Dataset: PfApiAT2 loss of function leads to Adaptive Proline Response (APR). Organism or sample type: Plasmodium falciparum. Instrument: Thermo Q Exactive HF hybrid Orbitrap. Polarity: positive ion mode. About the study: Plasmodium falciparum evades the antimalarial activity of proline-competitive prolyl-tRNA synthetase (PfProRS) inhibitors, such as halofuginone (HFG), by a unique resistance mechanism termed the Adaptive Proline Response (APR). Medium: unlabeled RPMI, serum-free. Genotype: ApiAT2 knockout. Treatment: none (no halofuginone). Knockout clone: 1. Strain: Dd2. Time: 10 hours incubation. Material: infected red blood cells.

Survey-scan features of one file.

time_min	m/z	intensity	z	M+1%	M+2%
0.38	214.089	7.0e7	1	10	4
0.38	158.027	9.9e6	-	-	-
0.38	141.000	2.9e6	1	6	5
0.40	74.096	1.6e7	1	0	-
0.45	74.096	9.9e6	-	-	-
0.49	158.027	2.8e6	-	-	-
0.50	124.087	4.4e6	-	-	-
0.52	74.096	6.7e6	-	-	-
0.55	74.096	7.8e6	-	-	-
0.57	124.087	4.7e6	-	-	-
0.58	124.087	5.0e6	-	-	-
0.61	74.096	6.1e6	-	-	-
0.68	124.087	4.8e6	-	-	-
0.70	74.096	5.0e6	-	-	-
0.73	74.096	4.5e6	-	-	-
0.81	158.027	2.9e6	-	-	-
0.84	74.096	3.6e6	-	-	-
0.88	124.087	5.3e6	-	-	-
0.89	74.096	2.9e6	-	-	-
0.91	74.096	3.2e6	-	-	-
0.91	124.087	5.1e6	-	-	-
0.96	74.096	2.6e6	-	-	-
1.09	124.087	5.6e6	-	-	-
1.21	124.087	5.4e6	-	-	-
1.29	124.087	5.5e6	-	-	-
1.34	124.087	5.3e6	-	-	-
1.55	124.087	3.8e6	-	-	-
1.63	686.570	4.2e6	1	48	-
1.63	688.585	2.9e6	1	47	15
1.63	638.571	2.2e7	1	40	-
1.63	660.555	1.0e7	1	45	-
1.63	640.586	8.3e6	1	41	9
1.63	662.570	5.6e6	1	40	-
1.63	341.304	5.2e6	1	22	3
1.63	613.558	4.2e6	1	22	-
1.63	603.534	3.2e6	1	42	-
1.63	577.518	2.8e6	1	45	12
1.64	643.527	2.9e6	-	-	-
1.64	339.289	1.7e7	1	22	-
1.65	636.555	1.6e7	1	42	-
1.65	663.453	1.5e7	1	47	11
1.65	612.555	1.0e7	-	-	-
1.65	313.273	7.5e6	1	20	3
1.65	658.539	4.7e6	1	46	-
1.65	337.273	3.4e6	1	23	4
1.65	634.539	1.1e7	1	41	-
1.65	610.539	6.3e6	1	40	-
1.65	632.524	3.8e6	1	43	-
1.65	617.512	3.0e6	1	42	-
1.68	637.304	1.5e7	1	37	8
1.68	654.331	1.2e7	1	36	-
1.69	391.284	1.2e7	1	25	4
1.69	149.023	5.0e6	1	9	-
1.70	504.323	6.8e7	1	32	5
1.70	487.297	2.8e7	1	30	5
1.70	532.355	7.0e6	1	33	6
1.71	509.278	2.6e6	1	33	7
1.72	383.330	6.2e6	1	29	4
1.76	325.237	3.3e6	1	20	-
1.77	124.087	5.4e6	-	-	-
1.77	502.410	3.3e6	1	32	5
1.77	528.426	2.5e6	1	36	-
1.78	447.383	6.3e6	1	31	5
1.79	612.555	8.9e6	1	41	9
1.79	638.571	8.4e6	1	43	-
1.79	313.273	7.2e6	1	20	2
1.79	448.305	5.4e6	1	28	-
1.79	640.587	4.2e6	1	43	-
1.79	385.346	3.6e6	1	33	4
1.79	341.304	3.5e6	1	24	3
1.79	610.539	3.2e6	1	40	-
1.79	577.518	2.9e6	1	40	9
1.80	339.289	1.2e7	1	25	2
1.80	453.261	6.1e6	1	31	-
1.80	369.351	1.1e8	1	29	4
1.81	250.987	3.5e6	-	-	-
1.86	630.617	7.0e6	1	46	11
1.86	648.628	9.7e6	1	46	12
1.86	646.612	6.5e6	1	48	-
1.86	628.602	4.7e6	1	44	-
1.87	267.172	3.8e6	1	13	-
1.89	401.341	8.0e6	1	29	4
1.89	641.260	3.5e6	1	40	10
1.90	611.249	2.5e6	1	39	-
1.92	520.509	3.2e6	1	40	8
1.92	538.519	3.1e6	1	39	-
1.93	366.372	5.2e6	1	27	3
1.95	338.341	4.0e8	1	24	3
1.95	675.674	3.2e7	1	50	12
1.95	321.315	3.4e6	1	26	-
1.96	360.323	1.6e7	1	22	2
1.96	244.190	3.5e6	1	14	-
1.96	387.192	3.1e6	1	22	-
1.97	228.196	5.7e6	1	14	-
1.97	226.180	5.1e6	1	15	-
1.98	336.326	7.7e6	1	25	-
1.98	310.310	1.4e7	1	21	2
2.01	282.279	3.2e6	1	19	-
2.01	354.336	1.4e7	1	24	-
2.03	352.320	9.4e6	1	24	-
2.03	124.087	4.9e6	-	-	-
2.03	158.154	1.1e7	1	9	-
2.04	124.087	5.0e6	-	-	-
2.05	355.063	2.8e7	1	21	4
2.05	255.112	4.0e6	-	-	-
2.06	228.195	7.1e7	1	14	1
2.06	214.180	1.3e7	1	13	-
2.06	211.169	6.3e6	1	14	3
2.06	301.118	6.1e6	1	15	-
2.06	315.133	4.0e6	1	18	-
2.06	256.227	3.8e6	1	15	-
2.06	175.148	3.0e6	1	12	-
2.06	181.026	2.6e6	-	-	-
2.07	226.180	1.2e7	1	14	5
2.07	244.190	6.5e6	1	14	-
2.07	193.159	5.7e6	1	13	-
2.07	328.320	5.4e6	1	21	-
2.07	300.289	3.5e6	1	20	-
2.07	198.185	2.6e6	-	-	-
2.07	242.211	3.8e6	1	14	-
2.07	603.534	2.6e6	1	46	12
2.12	158.027	5.3e6	-	-	-
2.16	124.087	3.5e6	-	-	-
2.16	186.221	7.3e7	1	13	-
2.16	334.310	7.1e7	1	24	3
2.16	202.216	3.4e6	1	12	-
2.18	124.087	3.9e6	-	-	-
2.21	158.027	3.3e6	-	-	-
2.22	124.087	4.9e6	-	-	-
2.25	124.087	6.1e6	-	-	-
2.35	124.087	6.1e6	1	7	-
2.37	504.323	2.9e6	1	31	6
2.41	124.087	5.6e6	-	-	-
2.43	228.195	2.6e7	1	14	1
2.44	214.180	7.1e6	1	13	-
2.45	226.180	5.6e6	1	15	-
2.45	244.190	3.0e6	1	15	-
2.46	124.087	5.5e6	-	-	-
2.66	124.087	5.4e6	-	-	-
2.66	250.987	3.6e6	-	-	-
2.81	355.063	4.5e6	1	20	4
2.90	124.087	5.1e6	-	-	-
2.96	158.027	3.4e6	-	-	-
2.98	616.175	1.0e8	1	42	9
2.98	669.179	3.8e7	1	40	33
2.98	652.152	1.1e7	1	39	33
2.98	614.180	6.0e6	1	41	-
2.98	124.087	4.4e6	-	-	-
3.10	124.087	5.0e6	-	-	-
3.12	124.087	4.4e6	-	-	-
3.16	124.087	4.2e6	-	-	-
3.18	124.087	4.5e6	-	-	-
3.24	124.087	4.8e6	-	-	-
3.30	124.087	5.1e6	-	-	-
3.37	124.087	6.1e6	-	-	-
3.37	113.035	3.1e6	1	4	-
3.39	124.087	5.2e6	-	-	-
3.41	124.087	5.1e6	-	-	-
3.52	124.087	3.8e6	-	-	-
3.62	80.049	5.0e6	-	-	-
3.63	158.027	3.4e6	-	-	-
3.66	158.027	3.6e6	-	-	-
3.67	80.049	1.1e7	-	-	-
3.67	124.087	2.5e6	-	-	-
3.69	80.049	1.3e7	-	-	-
3.69	158.027	3.6e6	-	-	-
3.73	124.087	3.4e6	-	-	-
3.76	678.175	3.0e6	1	45	10
3.76	158.027	3.7e6	-	-	-
3.76	80.049	1.2e7	-	-	-
3.78	158.027	3.8e6	-	-	-
3.79	124.087	4.9e6	-	-	-
3.79	123.056	4.3e6	-	-	-
3.80	123.056	4.8e6	-	-	-
3.81	158.027	3.5e6	-	-	-
3.83	124.087	4.3e6	-	-	-
3.84	123.056	4.9e6	-	-	-
3.86	123.056	5.1e6	1	7	-
3.86	124.087	4.7e6	-	-	-
3.94	124.087	4.8e6	-	-	-
3.96	124.087	4.4e6	-	-	-
4.00	664.197	5.6e6	1	39	11
4.02	108.081	2.7e6	-	-	-
4.05	108.081	2.8e6	-	-	-
4.12	124.087	4.4e6	-	-	-
4.16	108.081	3.1e6	-	-	-
4.21	108.081	3.7e6	-	-	-
4.23	650.181	3.0e6	-	-	-
4.31	158.027	4.9e6	-	-	-
4.34	616.175	6.5e6	-	-	-
4.34	195.122	4.2e6	-	-	-
4.34	124.087	4.0e6	-	-	-
4.34	314.091	2.5e6	-	-	-
4.36	617.178	2.6e6	1	22	-
4.37	108.081	4.0e6	-	-	-
4.47	108.081	4.5e6	-	-	-
4.52	108.081	4.8e6	-	-	-
4.61	158.027	6.4e6	-	-	-
4.65	108.081	4.9e6	-	-	-
4.67	108.081	4.8e6	-	-	-
4.68	334.310	4.4e8	1	24	3
4.70	407.412	2.7e6	1	25	-
4.71	186.213	4.2e6	-	-	-
4.73	202.216	1.8e7	1	12	-
4.73	186.228	2.9e6	-	-	-
4.75	186.221	6.3e8	1	13	1
4.78	316.320	3.3e6	1	19	-
4.79	284.331	1.1e8	1	20	2
4.79	288.289	1.6e7	-	-	-
4.79	88.039	2.6e6	-	-	-
4.81	134.045	2.5e7	1	4	-
4.81	289.292	3.1e6	-	-	-
4.81	116.034	2.5e6	1	5	-
4.81	130.159	4.4e7	1	9	-
4.81	177.050	1.5e7	1	6	-
4.81	258.279	9.2e6	-	-	-
4.81	150.055	7.9e6	-	-	-
4.81	159.040	4.4e6	1	6	-
4.82	88.039	2.7e6	1	4	-
4.86	168.065	1.1e7	1	8	-
4.86	150.055	1.1e7	1	9	-
4.89	108.081	8.1e6	-	-	-
4.89	74.096	2.5e6	-	-	-
4.90	138.042	3.3e6	-	-	-
4.92	74.096	2.5e6	-	-	-
4.94	137.046	2.6e8	1	6	-
4.94	138.042	3.9e6	1	6	-
4.97	603.534	3.4e7	1	41	-
4.97	577.518	3.4e7	1	38	8
4.97	601.519	1.5e7	1	43	-
4.97	605.550	1.4e7	1	41	9
4.97	575.503	1.1e7	1	40	-
4.97	599.503	6.6e6	1	38	-
4.97	625.518	4.1e6	1	48	-
4.97	627.534	4.1e6	1	46	-
4.97	792.573	4.0e6	1	48	-
4.97	766.557	2.7e6	1	50	12
4.98	137.046	2.2e8	1	6	-
4.98	186.221	1.0e7	1	14	-
4.98	669.179	4.0e6	1	42	33
5.01	617.178	1.6e7	-	-	-
5.02	74.096	3.8e6	-	-	-
5.03	616.175	3.8e7	-	-	-
5.03	334.310	5.7e6	1	24	3
5.03	158.027	4.9e6	-	-	-
5.03	618.181	3.2e6	-	-	-
5.04	697.210	3.5e6	1	44	38
5.09	158.027	5.3e6	-	-	-
5.10	182.985	4.5e6	-	-	-
5.10	141.958	3.8e6	-	-	-
5.10	74.096	3.4e6	-	-	-
5.10	98.512	3.3e6	-	-	-
5.13	158.027	5.2e6	-	-	-
5.15	74.096	2.7e6	-	-	-
5.17	158.027	5.3e6	-	-	-
5.18	158.027	5.0e6	-	-	-
5.26	158.027	5.4e6	-	-	-
5.29	158.027	5.1e6	-	-	-
5.31	158.027	5.2e6	-	-	-
5.32	334.310	5.0e6	1	23	2
5.33	124.087	2.5e6	-	-	-
5.37	158.027	5.4e6	-	-	-
5.38	495.308	2.6e6	1	26	5
5.40	124.087	2.8e6	-	-	-
5.40	186.222	1.1e7	1	13	-
5.40	334.310	1.1e7	1	23	2
5.40	284.331	3.6e6	1	19	-
5.40	137.046	3.0e6	1	7	-
5.42	158.027	5.2e6	-	-	-
5.44	776.557	3.5e6	1	48	-
5.46	752.556	1.8e7	1	46	12
5.46	780.588	5.1e6	1	46	13
5.46	778.572	4.6e6	1	50	-
5.47	750.541	7.5e6	1	46	-
5.50	724.526	6.9e6	1	46	-
5.50	792.552	3.1e6	1	47	-
5.52	768.551	1.3e7	1	46	15
5.52	794.567	5.2e6	1	47	27
5.53	764.520	4.6e6	1	46	-
5.53	152.056	3.0e7	1	5	-
5.53	766.536	1.2e7	1	48	-
5.55	740.521	1.3e7	1	45	-
5.55	738.506	5.3e6	1	44	-
5.57	744.552	2.0e7	1	41	-
5.58	742.536	1.1e7	1	42	-
5.58	746.567	1.0e7	1	42	10
5.61	718.536	3.2e7	1	43	11
5.62	716.521	1.7e7	1	41	-
5.63	334.310	1.2e8	1	24	3
5.63	714.505	8.5e6	1	44	-
5.65	690.505	6.0e6	1	42	12
5.67	332.331	7.2e6	-	-	-
5.67	616.175	1.8e7	1	40	8
5.71	202.216	7.1e6	1	12	-
5.71	304.299	6.5e6	1	22	-
5.71	788.542	4.6e6	-	-	-
5.76	334.310	2.4e8	1	24	3
5.76	186.221	3.1e8	1	13	-
5.76	300.289	8.1e6	1	18	3
5.77	368.424	5.6e6	1	25	-
5.77	407.412	3.9e6	1	26	27
5.79	158.027	6.2e6	-	-	-
5.83	358.367	1.3e7	1	24	3
5.83	288.289	1.0e7	1	19	-
5.86	284.331	6.5e7	1	20	2
5.87	242.284	4.6e6	1	19	-
5.87	258.279	5.9e6	-	-	-
5.89	202.216	8.6e6	-	-	-
5.89	198.128	6.8e6	1	15	-
5.90	144.982	7.9e6	1	5	42
5.93	188.228	2.6e6	1	4	-
5.94	131.162	2.6e6	-	-	-
5.95	186.221	3.4e8	1	13	-
5.95	214.253	4.2e7	1	15	1
5.95	230.247	4.6e6	1	14	-
5.95	407.412	3.8e6	1	25	38
5.99	284.331	5.5e7	1	20	-
6.01	112.051	3.0e6	-	-	-
6.03	112.051	3.7e6	-	-	-
6.03	152.056	2.6e6	-	-	-
6.05	407.412	2.8e6	1	24	-
6.06	137.045	4.4e6	-	-	-
6.07	130.159	1.5e8	1	8	-
6.10	74.096	3.3e6	-	-	-
6.10	228.268	1.2e8	1	16	1
6.13	287.146	2.5e6	-	-	-
6.14	112.051	9.2e6	1	5	-
6.14	182.985	3.9e6	-	-	-
6.14	74.096	3.7e6	-	-	-
6.14	141.958	3.6e6	-	-	-
6.14	147.076	3.2e6	1	6	-
6.15	144.982	7.3e6	1	4	47
6.17	137.046	3.6e6	-	-	-
6.17	124.087	3.2e6	-	-	-
6.17	158.027	5.7e6	-	-	-
6.20	369.383	4.7e6	1	29	4
6.22	158.027	5.1e6	-	-	-
6.26	158.027	5.5e6	-	-	-
6.30	74.096	3.8e6	-	-	-
6.38	124.087	3.2e6	-	-	-
6.42	74.096	4.1e6	-	-	-
6.43	124.087	4.5e6	-	-	-
6.44	74.096	4.1e6	-	-	-
6.45	74.096	4.4e6	1	5	-
6.47	74.096	4.3e6	-	-	-
6.50	74.096	4.5e6	-	-	-
6.51	158.027	5.3e6	-	-	-
6.52	124.087	7.0e6	-	-	-
6.53	158.027	5.1e6	-	-	-
6.53	74.096	4.3e6	-	-	-
6.55	158.027	4.6e6	-	-	-
6.56	794.604	2.7e6	1	50	-
6.58	766.572	4.9e6	1	45	-
6.58	74.096	3.8e6	-	-	-
6.61	158.027	4.6e6	-	-	-
6.63	782.567	4.1e7	1	50	-
6.64	780.552	1.1e7	1	49	-
6.64	188.070	2.9e6	1	13	-
6.64	205.097	2.9e6	1	14	-
6.66	744.589	3.7e6	1	43	-
6.66	428.372	8.6e6	1	30	5
6.67	788.613	1.3e8	1	45	12
6.67	786.598	8.3e7	1	47	-
6.67	784.583	3.3e7	1	48	-
6.67	87.623	6.1e6	-	-	-
6.67	87.399	4.0e6	-	-	-
6.67	87.734	2.7e6	-	-	-
6.69	774.598	1.5e7	1	46	-
6.69	426.357	4.7e6	1	28	-
6.69	84.619	2.9e6	-	-	-
6.69	84.508	6.3e6	-	-	-
6.69	772.583	3.8e6	1	45	-
6.74	760.582	2.4e8	1	46	14
6.74	758.567	7.2e7	1	46	-
6.74	84.508	1.2e7	-	-	-
6.74	84.284	3.5e6	-	-	-
6.74	184.073	2.5e6	-	-	-
6.75	746.568	1.7e7	1	44	-
6.75	756.551	1.4e7	1	43	-
6.75	744.552	2.8e6	-	-	-
6.76	81.617	2.6e6	-	-	-
6.77	732.552	5.6e7	1	43	-
6.77	748.581	5.5e6	1	38	-
6.78	734.567	1.1e8	1	44	10
6.78	730.537	8.1e6	1	45	-
6.78	81.617	5.3e6	-	-	-
6.78	400.341	7.5e6	1	24	5
6.78	718.537	2.8e6	1	45	-
6.79	720.553	1.2e7	1	40	11
6.80	704.521	4.7e6	1	40	-
6.80	728.520	3.0e6	1	42	-
6.80	706.536	2.5e7	1	43	10
6.81	147.076	3.8e6	1	4	-
6.82	74.096	5.9e6	-	-	-
6.82	146.165	5.4e6	-	-	-
6.83	128.131	3.9e6	-	-	-
6.84	260.106	6.0e6	1	10	5
6.84	120.081	2.6e6	-	-	-
6.85	146.165	6.9e6	-	-	-
6.85	166.086	6.7e6	1	11	-
